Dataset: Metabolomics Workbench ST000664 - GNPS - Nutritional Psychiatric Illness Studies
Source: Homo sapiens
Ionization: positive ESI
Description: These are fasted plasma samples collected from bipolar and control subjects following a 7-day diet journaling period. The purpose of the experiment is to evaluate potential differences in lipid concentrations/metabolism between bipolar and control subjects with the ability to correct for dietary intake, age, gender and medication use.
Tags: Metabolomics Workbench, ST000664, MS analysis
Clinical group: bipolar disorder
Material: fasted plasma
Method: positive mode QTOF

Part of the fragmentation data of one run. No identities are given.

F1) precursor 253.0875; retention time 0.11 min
S (30-100%) at m/z 59.063 / 116.968 / 195.035.
M (10-30%) at m/z 253.088.
W (0-10%) at m/z 88.937 / 114.952 / 134.979 / 152.988.

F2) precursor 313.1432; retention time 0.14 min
S (30-100%) at m/z 91.055 / 149.023.
M (10-30%) at m/z 205.088 / 313.144.
W (0-10%) at m/z 59.065 / 65.040 / 118.088 / 119.084 / 121.031 / 239.067 / 239.080 / 271.940 / 296.182.

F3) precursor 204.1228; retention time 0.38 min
S (30-100%) at m/z 85.028 / 120.967 / 121.971.
M (10-30%) at m/z 80.949 / 136.939 / 145.047.
W (0-10%) at m/z 144.102.

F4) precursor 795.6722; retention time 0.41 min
S (30-100%) at m/z 136.941 / 234.916 / 292.870 / 292.881 / 294.872 / 308.848 / 316.919 / 332.882 / 332.896 / 334.889 / 414.887 / 517.863 / 532.809 / 541.716 / 588.815 / 596.863 / 597.884 / 697.832 / 713.819 / 735.850.
M (10-30%) at m/z 112.895 / 218.946 / 293.882 / 310.840 / 382.783 / 517.832 / 586.812 / 740.626.

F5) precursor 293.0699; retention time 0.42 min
S (30-100%) at m/z 112.896 / 293.068.
W (0-10%) at m/z 136.941.

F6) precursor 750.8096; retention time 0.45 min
S (30-100%) at m/z 292.874 / 472.855 / 570.816 / 750.809.
M (10-30%) at m/z 218.941 / 276.903 / 308.847 / 316.914 / 332.893 / 374.874 / 390.853 / 456.879 / 488.835 / 554.850 / 578.891 / 586.797 / 652.821 / 652.843.
W (0-10%) at m/z 112.897 / 136.941 / 210.878 / 234.913 / 300.944 / 374.895 / 398.910 / 480.928 / 554.886 / 592.773.

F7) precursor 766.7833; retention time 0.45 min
S (30-100%) at m/z 292.876 / 308.850 / 316.920 / 472.856 / 488.826 / 570.839 / 586.800 / 668.802 / 766.783.
M (10-30%) at m/z 218.941 / 234.918 / 332.893 / 390.850 / 414.898 / 472.799 / 496.905.
W (0-10%) at m/z 112.897 / 136.943 / 210.867 / 334.895 / 374.886 / 406.848 / 504.808 / 512.885 / 602.769 / 610.845 / 668.838 / 706.883.

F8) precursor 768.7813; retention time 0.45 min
S (30-100%) at m/z 294.874 / 392.904 / 490.826 / 572.819 / 588.805 / 768.781.
M (10-30%) at m/z 218.945 / 234.920 / 292.875 / 294.930 / 310.846 / 316.918 / 332.894 / 376.921 / 392.843 / 474.846 / 488.826 / 572.850 / 572.879 / 670.781 / 670.836 / 670.860 / 708.738.
W (0-10%) at m/z 236.925 / 340.881 / 472.857 / 586.792 / 670.800.

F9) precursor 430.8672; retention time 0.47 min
S (30-100%) at m/z 136.941 / 234.918 / 332.894.
M (10-30%) at m/z 430.871.
W (0-10%) at m/z 369.005 / 370.999.

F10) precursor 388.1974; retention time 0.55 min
S (30-100%) at m/z 105.070 / 106.074.
M (10-30%) at m/z 121.063.
W (0-10%) at m/z 69.036 / 77.044 / 79.055 / 80.058 / 87.047 / 93.071 / 94.076 / 119.049 / 122.067 / 129.054 / 130.057 / 147.073 / 148.067 / 234.082 / 267.116 / 268.132 / 281.105 / 353.233 / 370.181 / 371.209 / 371.228 / 371.324.

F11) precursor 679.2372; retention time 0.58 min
S (30-100%) at m/z 425.136.
M (10-30%) at m/z 453.169.
W (0-10%) at m/z 293.070 / 409.158 / 415.218 / 416.219 / 427.141 / 437.203 / 455.172.

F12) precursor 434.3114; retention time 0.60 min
S (30-100%) at m/z 119.086 / 417.217 / 434.310.
M (10-30%) at m/z 120.089 / 135.081.
W (0-10%) at m/z 59.063 / 107.086 / 108.091 / 121.092 / 136.083 / 137.086 / 281.139 / 282.140 / 283.143 / 416.212.

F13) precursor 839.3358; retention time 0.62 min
S (30-100%) at m/z 453.165.
M (10-30%) at m/z 425.134 / 839.333.

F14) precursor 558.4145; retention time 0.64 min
S (30-100%) at m/z 541.391 / 558.417.
M (10-30%) at m/z 175.133.
W (0-10%) at m/z 57.037 / 59.052 / 99.080 / 117.090 / 143.123 / 144.100 / 144.178 / 157.124 / 233.178 / 291.216 / 299.223 / 349.253 / 407.310 / 481.005.

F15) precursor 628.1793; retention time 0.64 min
S (30-100%) at m/z 611.153 / 628.179.
M (10-30%) at m/z 555.091.
W (0-10%) at m/z 423.003 / 499.031.

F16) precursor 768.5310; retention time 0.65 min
S (30-100%) at m/z 376.261 / 453.165 / 454.167.
M (10-30%) at m/z 393.280.
W (0-10%) at m/z 415.210 / 437.189 / 451.717 / 455.177 / 456.162 / 751.492.

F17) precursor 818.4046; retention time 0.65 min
S (30-100%) at m/z 415.210 / 432.236.
M (10-30%) at m/z 119.086 / 387.178 / 404.204 / 818.404.
W (0-10%) at m/z 135.081 / 267.124 / 281.137.

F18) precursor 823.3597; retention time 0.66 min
S (30-100%) at m/z 437.191.
M (10-30%) at m/z 409.161 / 823.362.
W (0-10%) at m/z 453.170.

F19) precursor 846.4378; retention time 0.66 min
S (30-100%) at m/z 415.210 / 432.237.
M (10-30%) at m/z 119.086 / 846.438.
W (0-10%) at m/z 135.081 / 281.138.

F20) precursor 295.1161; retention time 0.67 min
S (30-100%) at m/z 116.967 / 133.066 / 136.939 / 195.034 / 237.080 / 277.213.
M (10-30%) at m/z 57.072 / 152.989 / 161.101 / 236.073 / 277.133 / 278.191.
W (0-10%) at m/z 79.055 / 83.084 / 85.025 / 123.089 / 127.045 / 147.110 / 180.077 / 222.158 / 277.112.

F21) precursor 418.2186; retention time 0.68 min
S (30-100%) at m/z 119.086 / 120.089 / 418.218.
M (10-30%) at m/z 121.092.
W (0-10%) at m/z 92.057 / 105.069 / 119.056 / 122.094 / 129.060 / 135.082 / 136.078 / 138.085 / 309.220 / 383.141 / 383.214 / 383.229.

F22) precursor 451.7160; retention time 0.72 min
S (30-100%) at m/z 416.321 / 434.333.
M (10-30%) at m/z 398.309 / 433.344.
W (0-10%) at m/z 59.063 / 83.086 / 239.150 / 239.173 / 256.206 / 307.232 / 368.305 / 387.323 / 387.333 / 388.328 / 398.324 / 410.177.

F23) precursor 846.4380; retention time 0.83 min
S (30-100%) at m/z 415.210.
M (10-30%) at m/z 432.236 / 846.433.
W (0-10%) at m/z 119.086 / 135.080 / 281.137.

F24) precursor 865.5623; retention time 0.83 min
S (30-100%) at m/z 437.194 / 451.156 / 451.206 / 453.163.
M (10-30%) at m/z 415.210 / 865.568.
W (0-10%) at m/z 119.083 / 416.212 / 417.215 / 449.227 / 450.202 / 450.298 / 451.266 / 451.294 / 473.260 / 473.274 / 617.995 / 805.298 / 805.326.

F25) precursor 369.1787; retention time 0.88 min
S (30-100%) at m/z 313.120.
M (10-30%) at m/z 83.049 / 257.058.
W (0-10%) at m/z 57.072 / 59.064 / 147.112 / 175.016 / 193.083 / 197.099 / 227.047 / 279.003 / 313.149 / 327.087 / 351.245.

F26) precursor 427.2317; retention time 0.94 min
S (30-100%) at m/z 59.063 / 410.318 / 427.232.
W (0-10%) at m/z 85.105 / 89.061 / 90.064 / 133.086 / 134.089 / 159.076 / 177.108 / 178.112 / 195.038 / 215.198 / 216.201 / 221.136 / 232.996 / 283.175 / 284.173 / 321.261 / 344.985 / 355.306 / 363.323 / 366.285 / 390.990 / 391.316 / 409.322.

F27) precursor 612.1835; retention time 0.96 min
S (30-100%) at m/z 595.158 / 612.185.
M (10-30%) at m/z 539.096 / 565.148.
W (0-10%) at m/z 117.011 / 407.001 / 509.083 / 552.034 / 552.139.

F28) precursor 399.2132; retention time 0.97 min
S (30-100%) at m/z 343.130.
M (10-30%) at m/z 119.086 / 227.047 / 287.065.
W (0-10%) at m/z 59.063 / 83.051 / 129.068 / 175.017 / 180.992 / 199.072 / 256.968 / 257.062 / 279.115 / 283.110 / 299.161 / 338.967 / 339.155 / 381.325.

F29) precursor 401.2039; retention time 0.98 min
S (30-100%) at m/z 59.063 / 401.201.
W (0-10%) at m/z 109.102 / 119.087 / 214.964 / 229.051 / 240.144 / 257.150 / 258.152 / 289.066 / 296.974 / 301.132 / 340.973 / 341.097 / 341.204 / 345.135 / 356.168 / 383.256 / 384.300.

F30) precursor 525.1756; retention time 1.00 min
S (30-100%) at m/z 469.115 / 525.176.
M (10-30%) at m/z 413.056.
W (0-10%) at m/z 141.072 / 239.046 / 337.025 / 445.291.
